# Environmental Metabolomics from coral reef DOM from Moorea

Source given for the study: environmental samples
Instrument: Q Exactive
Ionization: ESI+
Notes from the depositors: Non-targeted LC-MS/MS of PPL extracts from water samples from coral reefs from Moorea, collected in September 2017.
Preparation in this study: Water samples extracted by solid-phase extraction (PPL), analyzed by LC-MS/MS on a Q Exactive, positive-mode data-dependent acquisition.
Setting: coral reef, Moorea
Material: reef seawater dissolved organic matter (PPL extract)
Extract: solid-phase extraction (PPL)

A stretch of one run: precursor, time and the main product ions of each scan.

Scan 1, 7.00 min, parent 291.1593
# +++ (>50%)
291.1587 / 273.1487
# ++ (10-50%)
145.1013 / 245.1534 / 227.1435 / 157.1016 / 255.1384 / 185.1328 / 171.1170 / 231.1376 / 199.1485 / 105.0701 / 143.0858 / 119.0858 / 213.1277 / 107.0857 / 159.1174 / 133.1013 / 273.1849 / 131.0857 / 185.0965 / 81.0702

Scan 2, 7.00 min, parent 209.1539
# +++ (>50%)
135.1170
# ++ (10-50%)
149.0964 / 107.0857 / 93.0701 / 191.1432 / 133.1013 / 121.1014 / 163.1484 / 95.0857 / 209.1535 / 125.0963 / 99.0806 / 173.1329 / 131.0857 / 177.0913 / 81.0702
# + (<10%)
119.0857 / 135.0809 / 105.0700 / 151.1120 / 99.0442 / 149.1326

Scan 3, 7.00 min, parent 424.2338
# +++ (>50%)
96.0809 / 389.1528 / 407.1626 / 389.2049 / 424.2393 / 95.0493 / 97.0651 / 371.1878
# ++ (10-50%)
343.1914 / 361.1638 / 79.0545 / 407.2099 / 109.0651 / 343.1539 / 81.0700 / 229.1227 / 107.0857 / 375.1406 / 325.1812 / 135.0442 / 301.1437 / 93.0701

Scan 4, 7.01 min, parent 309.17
# +++ (>50%)
309.1685 / 145.1014 / 273.1485 / 291.1591 / 245.1542 / 107.0857 / 119.0857 / 231.1378
# ++ (10-50%)
157.1016 / 185.1329 / 159.1171 / 105.0699 / 143.0857 / 133.1013 / 109.0649 / 255.1384 / 163.1119 / 131.0857 / 81.0702 / 93.0700 / 217.1226 / 95.0856

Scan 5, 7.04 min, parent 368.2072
# +++ (>50%)
287.1643 / 333.1698
# ++ (10-50%)
101.0599 / 112.1123 / 351.1812 / 368.2121 / 315.1589 / 305.1747 / 351.1436
# + (<10%)
259.1690 / 273.1487 / 333.1337 / 319.1545 / 269.1535 / 291.1590 / 333.2051 / 171.1171 / 145.1014 / 241.1585 / 231.1386 / 245.1539 / 119.0856

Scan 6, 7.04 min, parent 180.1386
# +++ (>50%)
84.0446 / 180.1386
# ++ (10-50%)
110.0603 / 93.0701 / 138.0915 / 81.0702 / 121.1014 / 79.0546 / 124.0759 / 98.0603
# + (<10%)
97.9916 / 95.0856 / 82.0655 / 107.0856 / 105.0700 / 145.1015 / 91.0544 / 119.0857 / 116.0021 / 80.0497 / 152.1438

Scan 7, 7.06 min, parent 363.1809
# +++ (>50%)
363.1802 / 345.1704
# ++ (10-50%)
299.1643 / 327.1593 / 317.1758 / 271.1689 / 303.1597 / 243.1378 / 257.1537 / 197.1326 / 285.1491 / 107.0857 / 93.0702 / 161.0964 / 157.1018 / 119.0858 / 159.1171 / 271.1371 / 105.0701 / 95.0857 / 225.1280 / 171.1169

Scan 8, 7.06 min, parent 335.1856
# +++ (>50%)
335.1844 / 317.1748
# ++ (10-50%)
317.1385 / 243.1384 / 271.1696 / 107.0856 / 299.1644 / 171.1173 / 159.1171 / 157.1013 / 119.0857 / 187.1120 / 161.0963 / 229.1227 / 133.1013 / 145.1017 / 289.1799 / 93.0700 / 109.0650 / 105.0700 / 81.0700 / 131.0858

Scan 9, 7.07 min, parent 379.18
# +++ (>50%)
361.1633 / 315.1590 / 107.0857 / 343.1542 / 119.0856 / 333.1702 / 173.0964 / 301.1439 / 269.1540 / 157.1013
# ++ (10-50%)
159.0807 / 145.1013 / 109.1014 / 105.0701 / 199.1121 / 361.2032 / 185.1326 / 171.1172 / 319.1543 / 93.0700 / 213.1277 / 297.1486

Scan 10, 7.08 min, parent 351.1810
# +++ (>50%)
101.0599 / 351.1796
# ++ (10-50%)
333.1696 / 287.1642 / 315.1590 / 145.1015 / 171.1171 / 157.1014 / 119.0857 / 273.1490 / 305.1749 / 107.0855 / 213.1283 / 159.1170 / 133.1014 / 231.1382 / 185.1324 / 161.0963 / 227.1432 / 255.1385 / 121.1014 / 245.1536

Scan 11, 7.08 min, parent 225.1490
# +++ (>50%)
109.1014
# ++ (10-50%)
225.1487 / 149.0964 / 147.1171 / 207.1383 / 121.1014 / 189.1277 / 107.0857 / 165.1277 / 165.0914 / 95.0857
# + (<10%)
161.1328 / 119.0857 / 85.0650 / 131.0857 / 81.0702 / 105.0700 / 99.0442 / 113.0598 / 123.0806 / 93.0700 / 171.1170

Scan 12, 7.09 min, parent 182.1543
# +++ (>50%)
182.1543 / 84.0446
# ++ (10-50%)
81.0702
# + (<10%)
123.1170 / 147.1171 / 95.0857 / 121.1014 / 83.0858

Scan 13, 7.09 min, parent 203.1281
# +++ (>50%)
125.0963 / 97.1013
# ++ (10-50%)
107.0857 / 203.1268 / 135.0806 / 83.0858 / 153.0913 / 157.1015
# + (<10%)
79.0545 / 93.0699 / 81.0701 / 157.1219 / 161.0965 / 175.1118 / 143.0855 / 105.0701 / 133.1015 / 159.1172 / 171.1022

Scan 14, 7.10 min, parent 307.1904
# +++ (>50%)
151.0756
# ++ (10-50%)
207.1382 / 307.1904 / 189.1276 / 289.1800 / 123.0806 / 109.0650 / 289.1437
# + (<10%)
271.1694 / 145.1014 / 187.1119 / 229.1225 / 243.1384 / 119.0857 / 107.0856 / 159.1170 / 233.1173 / 247.1326 / 261.1488 / 105.0699 / 173.0962 / 147.0806

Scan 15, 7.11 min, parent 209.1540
# +++ (>50%)
135.1169
# ++ (10-50%)
191.1432 / 107.0857 / 93.0700 / 163.1483 / 149.0963 / 125.0963 / 209.1533 / 121.1013 / 95.0856 / 133.1013 / 81.0701 / 173.1327
# + (<10%)
131.0857 / 121.0649 / 177.0913 / 135.0808 / 109.1012 / 79.0545 / 105.0700 / 163.1122 / 119.0856

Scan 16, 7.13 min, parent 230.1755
# +++ (>50%)
198.1491 / 170.1541
# ++ (10-50%)
195.1382 / 88.1123 / 177.1277
# + (<10%)
119.0856 / 213.1488 / 111.0442 / 85.0651 / 135.1171 / 159.1173

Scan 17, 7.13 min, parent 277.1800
# +++ (>50%)
159.1170 / 145.1014 / 259.1696 / 277.1801 / 157.1014
# ++ (10-50%)
259.1332 / 105.0700 / 171.1170 / 119.0857 / 131.0857 / 247.1696 / 107.0856 / 143.0858 / 217.1228 / 231.1385 / 101.0600 / 133.1013 / 185.1327 / 93.0700 / 173.0961 / 199.1483 / 241.1594

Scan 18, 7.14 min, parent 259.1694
# +++ (>50%)
259.1699 / 145.1014 / 157.1014 / 159.1172 / 185.1326
# ++ (10-50%)
199.1487 / 121.1013 / 163.1122 / 171.1171 / 107.0857 / 143.0857 / 181.1224 / 191.1074 / 105.0701 / 199.1120 / 81.0702 / 131.0857 / 241.1601 / 93.0701 / 185.0964 / 119.0857 / 245.1393

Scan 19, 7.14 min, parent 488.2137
# +++ (>50%)
171.0655 / 149.0236
# ++ (10-50%)
113.0235 / 247.1176 / 207.0656 / 265.1071
# + (<10%)
189.0759 / 103.0390 / 488.2171

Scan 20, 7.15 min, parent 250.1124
# +++ (>50%)
182.0498 / 250.1125
# ++ (10-50%)
105.0700 / 194.0498
# + (<10%)
232.0985 / 232.0784 / 134.0462

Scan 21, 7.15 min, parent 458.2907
# +++ (>50%)
458.2872
# ++ (10-50%)
315.1588 / 297.1490 / 145.1014 / 269.1525 / 157.1012 / 95.0857 / 119.0858 / 159.1175 / 93.0701 / 333.1701 / 251.1449 / 161.0963 / 391.1781 / 107.0858 / 109.0650 / 405.1898 / 173.0960 / 109.1011 / 105.0704 / 345.1686 / 363.1789

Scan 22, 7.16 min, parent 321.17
# +++ (>50%)
321.1691 / 303.1591
# ++ (10-50%)
243.1383 / 257.1537 / 261.1486 / 107.0856 / 285.1487 / 275.1644 / 145.1013 / 159.1170 / 119.0857 / 95.0857 / 157.1015 / 197.1326 / 215.1433 / 121.1013 / 201.1279 / 225.1278 / 187.1123 / 229.1228 / 183.1170 / 131.0854

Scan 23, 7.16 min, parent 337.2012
# +++ (>50%)
337.2011 / 235.1331
# ++ (10-50%)
151.0757 / 97.0286 / 319.1542 / 259.1337 / 273.1487 / 157.1011 / 319.1908 / 189.1275 / 175.1119 / 133.1013 / 217.1228 / 161.0963 / 119.0857 / 107.0856 / 171.1170 / 207.1382 / 145.1012 / 245.1541 / 213.1274 / 231.1380

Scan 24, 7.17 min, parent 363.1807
# +++ (>50%)
363.1815
# ++ (10-50%)
345.1702 / 299.1645 / 317.1754 / 285.1489 / 327.1595 / 157.1015 / 119.0856 / 145.1014 / 171.1170 / 239.1432 / 81.0701 / 197.1323 / 133.1012 / 105.0700 / 107.0859 / 271.1691 / 187.1126 / 109.1017 / 159.1173 / 95.0856 / 281.1540

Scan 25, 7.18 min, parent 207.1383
# +++ (>50%)
207.1382 / 151.0756 / 165.1276 / 147.1170 / 189.1276 / 109.1013
# ++ (10-50%)
149.0963 / 119.0857 / 107.0856 / 161.1327 / 123.0805 / 121.1013 / 147.0807 / 179.1432 / 109.0650 / 161.0963 / 133.1013 / 105.0700 / 93.0700 / 123.1169 / 85.0286 / 99.0442

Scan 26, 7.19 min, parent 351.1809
# +++ (>50%)
351.1792 / 101.0599 / 333.1695 / 135.0442
# ++ (10-50%)
287.1642 / 273.1488 / 157.1016 / 315.1585 / 159.1170 / 136.0477 / 171.1171 / 135.0806 / 107.0857 / 145.1014 / 105.0700 / 119.0857 / 109.0650 / 93.0699 / 227.1438 / 301.1437 / 315.1957 / 185.1326

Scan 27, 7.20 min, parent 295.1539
# +++ (>50%)
295.1537 / 217.1228 / 203.1069 / 107.0857 / 277.1439 / 119.0856 / 231.1389 / 133.1014 / 235.1331 / 189.1268 / 175.1122 / 171.1174
# ++ (10-50%)
157.1015 / 259.1333 / 145.1013 / 105.0700 / 159.1171 / 161.0963 / 109.0650 / 147.0805 / 121.1013 / 249.1485

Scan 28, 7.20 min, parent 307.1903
# +++ (>50%)
307.1902 / 289.1801
# ++ (10-50%)
289.1439 / 151.0755 / 159.1171 / 119.0857 / 201.1277 / 145.1015 / 157.1015 / 133.1013 / 261.1489 / 107.0857 / 229.1226 / 173.1329 / 271.1689 / 109.0649 / 187.1121 / 271.0967 / 189.1276 / 243.1379 / 161.0964 / 149.0962

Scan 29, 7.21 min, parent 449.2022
# +++ (>50%)
155.0705 / 87.0443
# ++ (10-50%)
173.0812 / 259.1175 / 191.0917 / 105.0548
# + (<10%)
241.1059 / 277.1282 / 447.3475

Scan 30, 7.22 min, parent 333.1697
# +++ (>50%)
333.1690
# ++ (10-50%)
315.1593 / 315.1959 / 95.0857 / 145.1013 / 135.0807 / 107.0856 / 269.1544 / 171.1174 / 287.1648 / 213.1280 / 93.0701 / 119.0856 / 157.1013 / 255.1376 / 109.1015 / 159.1171 / 105.0700 / 273.1495 / 131.0859 / 161.0967 / 143.0858

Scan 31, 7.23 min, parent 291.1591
# +++ (>50%)
291.1589 / 273.1486 / 145.1014 / 245.1539
# ++ (10-50%)
227.1434 / 121.1012 / 255.1379 / 157.1013 / 159.1171 / 231.1377 / 185.1326 / 217.0865 / 173.0963 / 231.1017 / 143.0857 / 171.1170 / 133.1013 / 119.0857 / 213.1276 / 105.0701 / 139.1122 / 187.1115

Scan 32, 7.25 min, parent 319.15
# +++ (>50%)
319.1532
# ++ (10-50%)
301.1794 / 301.1433 / 107.0856 / 157.1016 / 145.1013 / 109.1013 / 185.1326 / 273.1490 / 259.1335 / 119.0857 / 81.0702 / 105.0701 / 143.0858 / 171.1171 / 133.1013 / 159.1168 / 213.1286 / 241.1228 / 95.0856 / 227.1440 / 93.0701

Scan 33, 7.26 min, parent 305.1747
# +++ (>50%)
305.1732 / 287.1642
# ++ (10-50%)
227.1431 / 263.1638 / 157.1013 / 213.1277 / 245.1523 / 171.1169 / 185.1326 / 259.1691 / 159.1169 / 109.0650 / 145.1016 / 119.0858 / 143.0858 / 151.0757 / 105.0700 / 199.1121 / 287.1279 / 185.0965 / 199.1489 / 107.0856

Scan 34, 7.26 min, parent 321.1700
# +++ (>50%)
321.1690 / 303.1593
# ++ (10-50%)
243.1382 / 275.1642 / 257.1541 / 285.1487 / 197.1328 / 119.0856 / 107.0856 / 261.1482 / 215.1429 / 145.1013 / 157.1011 / 159.1170 / 105.0700 / 173.0965 / 201.1275 / 121.1014 / 187.1121 / 133.1013 / 171.1172 / 95.0855

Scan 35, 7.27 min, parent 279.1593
# +++ (>50%)
279.1589 / 261.1490
# ++ (10-50%)
145.1014 / 219.1379 / 201.1278 / 233.1541 / 159.1173 / 173.1328 / 173.0965 / 95.0857 / 119.0858 / 159.0808 / 107.0856 / 105.0700 / 93.0700 / 219.1021 / 133.1014 / 131.0856 / 81.0702 / 121.1014 / 187.1121 / 243.1382

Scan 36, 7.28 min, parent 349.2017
# +++ (>50%)
349.2010 / 331.1908
# ++ (10-50%)
331.1537 / 285.1490 / 303.1591 / 157.1014 / 313.1802 / 145.1012 / 171.1169 / 257.1537 / 229.1228 / 271.1339 / 285.1848 / 107.0856 / 133.1015 / 243.1380 / 197.1327 / 109.1013 / 159.1169 / 109.0651 / 185.1324 / 95.0855

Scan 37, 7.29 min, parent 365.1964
# +++ (>50%)
365.1960 / 347.1860 / 329.1750
# ++ (10-50%)
287.1642 / 301.1800 / 157.1015 / 347.1484 / 171.1170 / 287.1284 / 213.1275 / 145.1014 / 269.1541 / 283.1693 / 159.1172 / 259.1335 / 241.1231 / 107.0857 / 95.0856 / 119.0858 / 109.0650 / 133.1013 / 105.0700

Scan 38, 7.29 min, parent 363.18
# +++ (>50%)
363.1796 / 345.1702
# ++ (10-50%)
87.0443 / 299.1643 / 171.1170 / 109.1014 / 285.1485 / 145.1013 / 119.0858 / 317.1755 / 327.1595 / 157.1015 / 95.0856 / 107.0856 / 159.1170 / 239.1441 / 303.1587 / 133.1014 / 81.0702 / 257.1519 / 109.0650 / 93.0700

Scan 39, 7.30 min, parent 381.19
# +++ (>50%)
381.1893 / 208.0975 / 317.1756 / 363.1799 / 317.0981 / 303.1587
# ++ (10-50%)
345.1700 / 145.1014 / 243.1383 / 180.1024 / 159.1167 / 95.0856 / 107.0858 / 173.0966 / 119.0858 / 364.1812 / 81.0702 / 331.1535 / 123.0804 / 349.1639 / 171.1169 / 95.0493

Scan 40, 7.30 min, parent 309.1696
# +++ (>50%)
309.1693
# ++ (10-50%)
291.1596 / 217.1229 / 277.1439 / 259.1333 / 231.1383 / 245.1537 / 97.0650 / 189.1277 / 107.0857 / 273.1487 / 145.1015 / 249.1484 / 123.0806 / 171.1171 / 121.1015 / 157.1015 / 83.0494 / 151.0756 / 139.0753 / 175.1122 / 235.1322

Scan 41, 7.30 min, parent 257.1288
# +++ (>50%)
257.1293 / 242.1053 / 229.1339
# ++ (10-50%)
228.0894 / 229.0983 / 212.1074 / 200.0943
# + (<10%)
201.1393 / 241.0975 / 184.1122 / 240.1027 / 197.0830 / 239.1198 / 214.1071 / 213.0663 / 227.0825 / 201.1033 / 164.0790 / 95.0840 / 179.1071 / 165.0912 / 213.1026

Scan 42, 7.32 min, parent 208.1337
# +++ (>50%)
208.1333 / 135.0442 / 84.9599
# ++ (10-50%)
143.9970 / 100.0758
# + (<10%)
125.9864 / 102.9704 / 180.1749

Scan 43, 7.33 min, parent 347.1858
# +++ (>50%)
347.1848
# ++ (10-50%)
329.1750 / 283.1693 / 301.1800 / 311.1643 / 269.1541 / 157.1012 / 119.0858 / 107.0858 / 171.1171 / 145.1014 / 93.0701 / 133.1013 / 95.0856 / 183.1172 / 131.0858 / 159.1169 / 241.1581 / 329.1376 / 161.0965 / 209.1334 / 143.0860

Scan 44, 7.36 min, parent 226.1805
# +++ (>50%)
226.1805 / 180.1749
# ++ (10-50%)
163.1483 / 81.0701 / 83.0857 / 95.0856 / 107.0856 / 97.1013 / 121.1013 / 181.1589 / 93.0700 / 208.1699
# + (<10%)
173.1327 / 198.1855 / 124.1122 / 111.0805 / 79.0545 / 97.0649 / 138.1278 / 109.1012 / 114.0915 / 131.0856

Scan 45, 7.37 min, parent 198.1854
# +++ (>50%)
198.1853 / 163.1484 / 83.0857
# ++ (10-50%)
97.1013 / 181.1587 / 107.0857 / 81.0702 / 97.0649 / 100.0760 / 121.1012 / 111.0806 / 95.0855 / 135.1168 / 138.0995 / 93.0699 / 114.0911 / 180.1105 / 125.0962 / 109.1013 / 120.0892 / 128.1070 / 138.0549

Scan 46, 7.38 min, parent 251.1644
# +++ (>50%)
219.1384
# ++ (10-50%)
173.1328 / 251.1640 / 145.1014 / 177.1275 / 191.1433 / 131.0857
# + (<10%)
191.1071 / 233.1537 / 119.0857 / 177.0917 / 159.1171 / 133.1013 / 205.1227 / 105.0701 / 147.1170 / 107.0857 / 123.0805 / 149.0963

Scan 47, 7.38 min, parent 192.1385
# +++ (>50%)
192.1385 / 119.0493
# ++ (10-50%)
100.0758

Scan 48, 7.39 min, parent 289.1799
# +++ (>50%)
211.1485 / 229.1590 / 289.1799
# ++ (10-50%)
271.1694 / 257.1541 / 169.1015 / 197.1327 / 239.1437 / 157.1015 / 145.1014 / 187.1121 / 105.0700 / 183.1170 / 119.0857 / 115.0755 / 143.0857 / 229.1235 / 173.0963 / 133.1013 / 159.1171 / 187.1485 / 271.1336

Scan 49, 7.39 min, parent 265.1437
# +++ (>50%)
265.1436 / 247.1329 / 151.0757 / 219.1385
# ++ (10-50%)
201.1277 / 145.1015 / 173.1326 / 159.1172 / 205.1227 / 105.0700 / 229.1227 / 133.1014 / 131.0858 / 119.0857 / 107.0857 / 187.1121 / 93.0700 / 121.1014 / 95.0857 / 159.0808 / 233.1171 / 173.0966

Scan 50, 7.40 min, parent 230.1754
# +++ (>50%)
198.1490
# ++ (10-50%)
135.1169 / 153.1275 / 152.1435
# + (<10%)
107.0856 / 163.1119 / 170.1541 / 97.0649 / 180.1384 / 93.0700 / 81.0701 / 95.0856

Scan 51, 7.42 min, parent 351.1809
# +++ (>50%)
351.1797 / 333.1695
# ++ (10-50%)
287.1644 / 157.1014 / 107.0858 / 119.0857 / 145.1013 / 273.1486 / 159.1172 / 109.0649 / 93.0701 / 171.1173 / 333.2062 / 315.1592 / 133.1015 / 213.1279 / 105.0700 / 227.1438 / 95.0856 / 185.1329 / 269.1540 / 121.1013

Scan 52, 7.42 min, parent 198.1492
# +++ (>50%)
198.1492 / 135.1170 / 152.1436
# ++ (10-50%)
153.1276 / 107.0856 / 93.0700 / 97.0649 / 170.1542 / 81.0701 / 79.0545 / 95.0856 / 111.0806 / 180.1381 / 100.0759
# + (<10%)
114.0917 / 163.1120 / 83.0858 / 111.1169 / 109.1013 / 121.1012 / 145.1014 / 86.0602

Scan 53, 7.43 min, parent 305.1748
# +++ (>50%)
305.1744 / 227.1434
# ++ (10-50%)
209.1329 / 287.1644 / 143.0857 / 255.1383 / 185.1326 / 195.1171 / 157.1015 / 213.1277 / 131.0856 / 145.1013 / 119.0857 / 199.1483 / 245.1530 / 147.0806 / 105.0700 / 185.0964 / 161.0962 / 273.1488 / 171.1171 / 269.1539

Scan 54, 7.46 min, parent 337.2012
# +++ (>50%)
235.1332 / 337.2006
# ++ (10-50%)
151.0756 / 97.0285 / 207.1382 / 189.1277 / 305.1745
# + (<10%)
217.1227 / 319.1904 / 319.1535 / 175.1119 / 123.0806 / 133.1012 / 107.0856 / 129.0548 / 161.0963 / 171.1169 / 227.1436 / 145.1015 / 185.1325 / 213.1281 / 273.1490

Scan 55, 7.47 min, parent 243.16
# +++ (>50%)
81.0702 / 243.1601
# ++ (10-50%)
123.1170 / 133.1014 / 85.0650 / 187.1332 / 208.1417 / 151.1120 / 109.1013 / 91.0543 / 105.0701 / 169.1226
# + (<10%)
107.0857 / 162.1363 / 95.0857 / 109.0650 / 190.1310 / 93.0701 / 79.0544 / 211.0966 / 151.0757 / 106.0732

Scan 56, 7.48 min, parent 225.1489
# +++ (>50%)
207.1382 / 105.0701 / 149.0963 / 121.1014 / 161.1327 / 119.0857 / 133.1013 / 93.0701 / 147.1171 / 189.1277
# ++ (10-50%)
165.1277 / 109.0650 / 107.0857 / 109.1014 / 95.0493 / 123.0806 / 95.0857 / 123.1170 / 81.0702 / 99.0442 / 85.0650 / 165.0914

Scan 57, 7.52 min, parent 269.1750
# +++ (>50%)
107.0858 / 121.1013 / 125.0598 / 81.0702 / 149.0962 / 191.1073 / 195.1177 / 93.0700 / 177.0913 / 209.1334 / 95.0855 / 113.0963 / 251.1650 / 145.1014 / 97.0648 / 149.1328 / 131.0858 / 159.1170 / 135.0805 / 233.1535
# ++ (10-50%)
195.1017 / 173.1330

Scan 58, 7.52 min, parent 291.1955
# +++ (>50%)
213.1642 / 259.1695
# ++ (10-50%)
157.1015 / 133.1014 / 145.1014 / 107.0857 / 241.1591 / 119.0857 / 121.1014 / 171.1171 / 199.1484 / 81.0702 / 291.1955 / 93.0701 / 105.0700 / 159.1171 / 231.1746 / 273.1850 / 95.0857 / 143.0858 / 131.0857 / 115.0756

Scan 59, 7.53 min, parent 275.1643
# +++ (>50%)
275.1642 / 213.1642 / 197.1328
# ++ (10-50%)
257.1540 / 231.1747 / 161.0965 / 211.1485 / 171.1171 / 229.1591 / 157.1016 / 239.1435 / 133.1014 / 215.1434 / 169.1015 / 145.1015 / 143.0858 / 105.0701 / 131.0858 / 195.1174 / 119.0857 / 213.1314 / 155.0857

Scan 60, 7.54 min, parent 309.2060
# +++ (>50%)
273.1849 / 145.1014 / 241.1591 / 199.1485 / 213.1641 / 259.1695 / 157.1015
# ++ (10-50%)
133.1014 / 223.1487 / 159.1171 / 107.0857 / 119.0857 / 121.1013 / 93.0700 / 81.0702 / 171.1171 / 131.0857 / 115.0755 / 95.0857 / 105.0701 / 291.1960 / 197.1326

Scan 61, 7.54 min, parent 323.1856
# +++ (>50%)
209.1328 / 227.1435 / 195.1171 / 255.1382
# ++ (10-50%)
157.1014 / 127.0755 / 185.1328 / 81.0701 / 287.1644 / 213.1276 / 119.0857 / 95.0493 / 199.1483 / 107.0857 / 145.1014 / 109.0650 / 155.0703 / 85.0650 / 147.0806 / 125.0600 / 97.0650 / 237.1280

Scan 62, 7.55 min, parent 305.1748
# +++ (>50%)
305.1747 / 287.1644 / 227.1434 / 255.1382 / 209.1329
# ++ (10-50%)
95.0857 / 273.1487 / 213.1278 / 157.1016 / 195.1172 / 81.0702 / 119.0858 / 245.1542 / 185.1327 / 109.0650 / 199.1485 / 143.0859 / 131.0857 / 123.0807 / 259.1696 / 159.0809 / 237.1276

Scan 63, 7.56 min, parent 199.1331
# +++ (>50%)
121.1014 / 107.0857 / 149.0964
# ++ (10-50%)
109.0650 / 167.1069 / 181.1226 / 105.0701 / 93.0700 / 131.0857 / 139.1119 / 81.0702
# + (<10%)
79.0545 / 111.0443 / 100.0758 / 125.0964 / 95.0856 / 157.1018
